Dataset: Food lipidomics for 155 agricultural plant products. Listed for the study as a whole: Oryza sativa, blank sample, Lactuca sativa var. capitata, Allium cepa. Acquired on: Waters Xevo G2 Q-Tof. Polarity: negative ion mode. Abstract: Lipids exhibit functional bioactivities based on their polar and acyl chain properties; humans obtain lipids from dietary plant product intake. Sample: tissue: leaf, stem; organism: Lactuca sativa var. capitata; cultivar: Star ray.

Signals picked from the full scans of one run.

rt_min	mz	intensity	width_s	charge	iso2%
13.82	274.736	1.7e2	1	-	-
13.83	320.720	2.9e2	3	-	-
13.84	137.010	2.9e2	3	-	-
13.84	228.971	1.6e2	2	-	-
13.84	123.901	1.6e2	2	-	-
13.85	180.842	6.6e2	3	-	-
13.85	276.734	3.1e2	3	-	-
13.85	206.970	1.8e2	1	-	-
13.85	210.894	2.1e2	1	-	-
13.86	176.845	6.7e2	3	-	-
13.86	162.841	2.4e2	2	-	-
13.87	341.053	2.4e2	2	-	-
13.87	671.462	3.6e2	3	-	-
13.87	141.867	3.3e2	3	-	-
13.87	166.908	1.8e2	3	-	-
13.88	189.859	4.8e2	1	-	-
13.88	174.955	2.4e2	1	-	-
13.88	187.861	3.3e2	1	-	-
13.89	210.950	4.6e2	3	-	-
13.90	322.716	2.9e2	1	-	-
13.90	232.766	4.1e2	1	-	-
13.91	102.951	2.9e2	1	-	-
13.92	341.049	2.3e2	2	-	-
13.92	234.763	2.3e2	2	-	-
13.92	106.042	1.7e2	4	-	-
13.92	109.048	2.2e2	3	-	-
13.93	168.906	2.7e2	2	-	-
13.93	137.012	1.6e2	2	-	-
13.93	184.918	2.0e2	2	-	-
13.93	146.941	1.6e2	2	-	-
13.94	141.868	3.7e2	1	-	-
13.94	320.715	2.6e2	1	-	-
13.94	219.846	2.6e2	2	-	-
13.94	160.844	1.9e2	3	-	-
13.96	322.710	2.6e2	4	-	-
13.96	320.711	2.9e2	1	-	-
13.97	234.763	1.6e2	4	-	-
13.97	228.977	2.9e2	2	-	-
13.97	106.041	2.5e2	2	-	-
13.99	137.007	3.0e2	3	-	-
